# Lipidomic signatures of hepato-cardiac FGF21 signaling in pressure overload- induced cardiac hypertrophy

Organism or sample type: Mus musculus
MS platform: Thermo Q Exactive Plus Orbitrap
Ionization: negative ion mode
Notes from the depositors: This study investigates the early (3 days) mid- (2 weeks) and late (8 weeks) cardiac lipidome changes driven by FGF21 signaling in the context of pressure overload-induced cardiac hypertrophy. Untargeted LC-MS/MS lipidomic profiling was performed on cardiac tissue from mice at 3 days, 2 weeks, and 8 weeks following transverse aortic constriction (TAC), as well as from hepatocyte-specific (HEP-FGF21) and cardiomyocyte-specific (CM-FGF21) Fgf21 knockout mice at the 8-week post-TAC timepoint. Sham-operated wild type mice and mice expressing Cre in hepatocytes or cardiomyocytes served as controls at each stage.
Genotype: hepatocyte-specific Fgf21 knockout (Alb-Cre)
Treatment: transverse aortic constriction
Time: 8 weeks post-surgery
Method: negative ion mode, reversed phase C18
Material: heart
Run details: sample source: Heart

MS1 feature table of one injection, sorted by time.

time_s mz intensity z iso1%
606 210.8478 8.5e4 - -
606 301.8665 7.6e4 - -
606 298.8675 7.6e4 - -
607 258.9009 3.0e5 - -
607 201.8791 1.2e5 - -
607 243.9530 9.6e4 - -
607 215.8454 7.5e4 - -
607 611.0344 6.8e4 - -
607 802.5775 6.1e4 - -
608 242.8234 3.9e5 - -
608 892.4818 1.8e5 1 48
608 205.8771 1.1e5 - -
608 204.8782 1.1e5 - -
608 273.0170 9.0e4 - -
608 176.8584 8.7e4 - -
608 368.9997 6.9e4 - -
608 463.0227 6.7e4 - -
608 183.8552 6.4e4 - -
608 230.9882 6.1e4 - -
608 941.4855 2.5e5 1 58
608 940.4874 1.2e5 - -
608 161.9124 1.2e5 - -
608 561.0374 7.2e4 - -
608 356.9995 6.3e4 - -
608 257.0051 6.1e4 - -
608 231.0048 6.0e4 - -
608 244.8292 5.9e4 - -
609 860.5448 9.5e4 - -
609 565.0492 6.0e4 - -
610 867.6326 6.1e4 - -
610 248.8258 3.6e5 - -
610 264.9908 6.8e4 - -
611 302.8655 8.9e4 - -
611 917.4861 7.0e4 - -
611 771.5656 6.5e4 - -
612 209.8799 6.7e4 - -
612 230.9881 6.0e4 - -
612 178.8577 1.6e5 - -
612 207.8778 1.5e5 - -
612 849.4591 6.2e4 - -
613 730.5404 1.6e5 1 43
613 866.6295 9.5e4 - -
614 819.5753 1.2e5 - -
614 203.8775 6.6e4 - -
614 746.5507 1.2e5 1 58
615 736.5720 7.9e4 1 76
616 818.5721 2.2e5 - -
617 230.9878 6.7e4 - -
617 421.0121 6.5e4 - -
618 818.5334 9.8e4 - -
619 898.4762 1.2e5 - -
620 899.4748 3.0e5 1 58
620 176.8583 8.6e4 - -
622 850.4707 2.7e5 1 45
622 932.6403 8.5e4 - -
622 726.6466 8.0e4 - -
622 369.0362 7.5e4 - -
624 485.0246 6.1e4 - -
625 745.6115 3.6e5 - -
625 725.6426 1.7e5 - -
626 762.6012 3.0e5 - -
626 729.6163 1.8e5 - -
626 743.5971 1.8e5 1 51
626 174.9550 1.1e5 - -
626 866.4658 6.3e4 - -
626 293.1796 5.9e4 - -
627 775.5144 1.9e5 - -
627 952.5593 1.7e5 - -
627 876.4868 1.7e5 - -
627 230.9880 6.6e4 - -
627 954.4420 6.0e4 - -
627 160.8877 5.9e4 - -
627 164.8880 1.3e5 - -
627 295.0014 6.5e4 - -
628 925.4907 2.0e5 1 59
628 763.6046 1.5e5 1 27
628 918.6101 1.3e5 - -
628 951.5603 1.1e5 - -
628 793.6007 1.1e5 1 55
628 924.4923 7.3e4 - -
629 820.6194 2.5e5 1 50
629 743.6111 1.8e5 1 47
629 877.4893 1.2e5 1 37
629 953.5601 9.7e4 - -
629 235.1086 6.2e4 - -
630 756.5558 1.2e5 1 60
630 871.6170 8.9e4 - -
630 232.9296 5.9e4 - -
630 823.6255 5.9e4 - -
630 917.6075 2.0e5 - -
631 843.5936 2.8e5 1 46
631 746.6156 1.8e5 1 30
631 474.2865 6.0e4 - -
632 1141.8448 1.1e5 - -
633 788.5613 3.3e5 1 50
633 839.6196 2.0e5 - -
633 802.5778 1.1e5 - -
633 212.9974 7.1e4 - -
636 702.5458 1.3e5 1 52
637 955.5228 7.2e4 - -
637 766.5404 1.8e5 1 52
637 804.5790 1.1e5 1 51
637 359.8461 8.9e4 - -
637 855.5963 7.9e4 - -
637 743.5440 6.3e4 - -
638 240.8250 3.0e5 - -
638 248.8257 1.7e5 - -
639 199.8502 3.1e5 - -
639 243.8241 3.0e5 - -
639 335.8568 1.0e5 - -
639 200.8504 8.1e4 - -
639 920.5704 6.2e4 - -
640 334.8557 1.7e5 - -
640 330.8577 1.4e5 - -
640 217.8777 1.1e5 - -
640 794.5728 7.8e4 - -
640 215.8454 6.8e4 - -
640 376.8364 6.0e4 - -
640 245.8947 3.6e5 - -
640 198.9035 1.9e5 - -
640 183.9162 1.3e5 - -
640 226.9087 9.2e4 - -
640 182.9184 7.1e4 - -
641 244.8229 3.0e5 - -
641 336.8564 2.6e5 - -
641 201.8582 2.5e5 - -
641 242.8234 2.3e5 - -
641 227.9067 1.1e5 - -
641 332.8559 9.6e4 - -
641 207.8778 9.0e4 - -
641 240.9112 7.0e4 - -
642 333.8567 1.7e5 - -
642 245.8244 1.7e5 - -
642 243.9058 1.3e5 - -
642 435.0276 5.9e4 - -
643 180.9724 7.6e4 - -
643 772.5849 7.3e4 - -
643 363.0095 6.3e4 - -
645 823.5832 8.6e4 - -
645 245.0042 6.2e4 - -
645 358.8484 6.2e4 - -
647 342.8557 1.2e5 - -
647 161.8929 3.9e5 - -
648 235.1450 7.0e4 - -
648 230.9883 7.0e4 - -
648 209.0036 6.5e4 - -
648 543.0467 6.1e4 - -
649 251.1401 6.9e4 - -
650 417.0173 6.0e4 - -
651 875.4737 2.3e5 1 44
651 826.4708 1.4e5 1 53
651 900.5960 1.1e5 1 56
651 874.4759 8.5e4 - -
651 255.0061 6.6e4 - -
651 591.0276 6.4e4 - -
651 983.5407 6.2e4 - -
651 269.0021 6.2e4 - -
651 176.0706 6.1e4 - -
651 772.5715 7.2e4 - -
651 224.9951 6.3e4 - -
651 541.0311 5.9e4 - -
652 746.6147 1.3e5 - -
652 773.5908 1.3e5 - -
652 894.6245 7.5e4 1 57
653 196.8781 6.6e4 - -
653 758.5626 6.1e4 - -
655 268.9858 6.3e4 - -
655 742.6327 1.2e5 - -
655 207.0043 7.1e4 - -
656 981.5382 2.2e5 - -
656 850.6016 1.1e5 - -
656 947.5888 9.6e4 1 47
656 451.0393 7.3e4 - -
656 870.6241 6.1e4 - -
656 395.0154 5.9e4 - -
658 772.5879 1.9e5 - -
658 319.0025 6.6e4 - -
658 212.9972 6.5e4 - -
658 308.9981 6.4e4 - -
658 849.5987 2.2e5 - -
658 980.5398 1.5e5 - -
658 982.5398 1.4e5 - -
658 822.5807 1.3e5 - -
658 219.0045 7.0e4 - -
658 367.0039 6.3e4 - -
660 391.0026 6.1e4 - -
660 479.0339 6.7e4 - -
660 289.0118 6.6e4 - -
660 315.0078 6.6e4 - -
661 946.5860 1.6e5 - -
662 746.6155 1.1e5 - -
662 341.8578 7.9e4 - -
662 389.0061 6.3e4 - -
663 363.0092 6.4e4 - -
665 419.0331 6.9e4 - -
666 333.0186 7.1e4 - -
667 579.0281 7.1e4 - -
668 768.5560 1.2e5 1 51
668 724.5203 7.1e4 1 73
669 465.0180 7.8e4 - -
670 627.5325 1.9e5 1 40
670 212.9974 6.7e4 - -
674 212.9102 1.2e5 - -
674 563.0336 6.3e4 - -
675 359.8462 9.6e4 - -
675 293.1798 7.0e4 - -
675 182.9865 6.9e4 - -
676 882.6247 3.8e5 1 51
678 908.6406 1.2e5 - -
680 376.8363 1.0e5 - -
680 182.9184 8.8e4 - -
681 803.5815 1.6e5 - -
681 178.8578 1.2e5 - -
681 909.6439 6.5e4 - -
681 231.9314 5.9e4 - -
685 802.5774 1.7e5 - -
686 178.8578 1.1e5 - -
687 218.8773 1.5e5 - -
692 189.8880 2.8e5 - -
692 183.9162 2.1e5 - -
693 397.0312 6.0e4 - -
694 819.6519 1.2e5 - -
694 227.9067 1.7e5 - -
694 193.9258 9.9e4 - -
695 790.5774 7.7e4 - -
697 914.6047 9.2e4 - -
698 800.6271 2.6e5 1 58
698 349.8172 1.1e5 - -
699 752.5609 3.1e5 1 61
699 653.5485 1.5e5 1 51
699 750.5346 8.2e4 1 46
700 805.6457 3.2e5 1 48
700 806.5721 2.2e5 1 63
700 176.8584 6.7e4 - -
702 812.5828 7.4e4 - -
702 884.6405 1.7e5 1 50
703 244.8291 6.8e4 - -
704 892.4873 6.0e4 - -
705 893.4859 1.0e5 1 62
706 178.8577 1.4e5 - -
706 747.5654 9.6e4 - -
706 844.4815 8.1e4 1 64
708 176.8584 7.6e4 - -
710 178.8578 1.2e5 - -
711 259.9011 7.9e4 - -
712 192.8895 2.9e5 - -
712 771.5750 2.5e5 - -
712 698.5506 9.6e4 - -
714 764.5610 1.8e5 1 46
714 1381.8582 6.9e4 1 82
714 218.8773 1.4e5 - -
718 740.5613 6.0e4 - -
719 778.5771 1.7e5 1 56
722 820.5876 1.3e5 1 57
722 820.6547 1.1e5 - -
723 834.6357 1.0e5 1 54
723 790.5770 7.1e4 1 63
723 763.6048 6.0e4 - -
723 840.6226 5.9e4 - -
724 966.5759 8.3e4 - -
726 636.5582 8.2e4 1 43
726 757.6140 6.1e4 - -
727 178.8577 1.0e5 - -
727 857.6770 9.2e4 - -
727 931.6230 8.2e4 1 56
728 875.6876 2.5e5 1 54
728 220.8769 2.3e5 - -
728 163.8865 2.1e5 - -
728 757.6250 7.5e4 - -
729 802.5775 1.9e5 - -
729 226.9087 1.2e5 - -
729 772.5782 7.0e4 - -
729 228.9051 6.4e4 - -
729 218.8773 1.4e5 - -
729 858.6798 6.1e4 - -
732 219.8781 2.2e5 - -
732 221.8783 1.4e5 - -
732 849.6716 1.1e5 1 47
733 178.8578 1.3e5 - -
734 218.8773 1.5e5 - -
735 820.6086 1.0e5 1 59
735 245.8159 7.7e4 - -
736 206.9720 8.2e4 - -
738 178.8577 1.4e5 - -
739 155.8858 2.7e5 - -
739 197.8558 8.7e4 - -
739 918.6612 7.7e4 1 68
739 245.9033 7.2e4 - -
740 247.8238 1.3e5 - -
741 186.8871 2.6e5 - -
741 1185.7369 1.5e5 1 81
741 218.8773 1.5e5 - -
741 366.8074 5.9e4 - -
741 184.8630 9.2e4 - -
741 197.8514 7.7e4 - -
741 176.8584 6.9e4 - -
743 158.8849 3.1e5 - -
743 178.9768 6.9e4 - -
744 224.8798 1.5e5 - -
744 243.9057 2.4e5 - -
744 178.8577 1.5e5 - -
744 304.8661 1.3e5 - -
744 825.6053 1.2e5 1 54
744 301.8664 8.5e4 - -
744 1187.7432 6.5e4 - -
745 222.8777 3.5e5 - -
745 216.8791 2.2e5 - -
745 216.8532 2.1e5 - -
745 240.9113 1.1e5 - -
745 892.6451 8.3e4 1 45
746 158.8919 3.7e5 - -
746 332.8561 2.1e5 - -
746 160.8851 1.8e5 - -
746 796.5876 7.3e4 1 59
748 200.8505 1.6e5 - -
749 816.6137 9.7e4 - -
750 330.8577 3.3e5 - -
750 740.5610 9.8e4 1 50
751 258.9009 3.2e5 - -
751 215.8454 8.0e4 - -
751 298.8674 8.0e4 - -
752 178.8577 1.4e5 - -
752 177.8879 6.2e4 - -
752 175.8877 9.7e4 - -
752 337.8561 7.7e4 - -
752 244.9037 7.0e4 - -
752 381.0197 6.3e4 - -
752 429.0371 6.0e4 - -
752 230.9882 6.0e4 - -
753 210.8479 1.1e5 - -
754 178.8577 1.7e5 - -
755 335.8568 2.5e5 - -
755 610.5616 8.1e4 - -
755 176.8584 7.9e4 - -
755 723.5362 6.5e4 - -
755 581.5270 6.2e4 - -
756 218.8773 1.3e5 - -
756 903.5056 1.0e5 1 38
756 183.8551 6.0e4 - -
757 951.5061 2.9e5 - -
757 950.5076 1.2e5 - -
757 742.6327 6.0e4 - -
758 859.5885 4.0e5 1 66
758 839.6198 1.3e5 1 61
758 870.5643 1.1e5 1 48
758 473.2830 1.0e5 - -
758 243.9529 8.1e4 - -
758 527.0349 6.0e4 - -
759 609.5581 1.8e5 - -
759 843.5936 1.8e5 1 65
759 902.5025 1.7e5 - -
760 952.5086 1.9e5 1 32
760 762.6010 1.4e5 - -
760 241.8253 9.1e4 - -
762 198.8636 2.3e5 - -
762 176.8583 8.3e4 - -
763 244.9169 7.0e4 - -
766 334.8557 4.0e5 - -
767 218.8773 1.3e5 - -
767 202.8564 1.2e5 - -
768 164.8943 3.9e5 - -
768 157.8841 1.8e5 - -
768 832.5878 6.2e4 - -
770 624.5580 1.7e5 1 42
771 242.8165 6.6e4 - -
771 178.9768 6.0e4 - -
772 302.8654 1.2e5 - -
773 161.9124 1.2e5 - -
773 195.8544 7.6e4 - -
773 207.8778 1.9e5 - -
773 206.8784 7.9e4 - -
773 176.8583 7.1e4 - -
774 178.8577 1.5e5 - -
776 341.8849 1.3e5 - -
776 218.8773 1.2e5 - -
776 274.8961 9.4e4 - -
776 366.8074 6.4e4 - -
776 248.8257 4.0e5 - -
776 338.8582 2.2e5 - -
776 176.8582 6.2e4 - -
777 203.8774 8.1e4 - -
779 178.8577 1.3e5 - -
779 218.8772 1.0e5 - -
779 421.0121 6.5e4 - -
780 219.8748 1.8e5 - -
780 205.8770 1.4e5 - -
780 236.8415 9.4e4 - -
780 656.5846 7.5e4 - -
780 171.8842 3.1e5 - -
780 173.8813 1.2e5 - -
780 152.9102 8.6e4 - -
780 246.9013 8.0e4 - -
782 792.6137 2.2e5 1 57
782 190.8584 1.2e5 - -
782 712.5663 9.7e4 - -
782 218.8772 9.5e4 - -
782 197.9056 6.9e4 - -
782 177.9075 6.2e4 - -
783 204.8782 1.3e5 - -
783 300.9920 6.8e4 - -
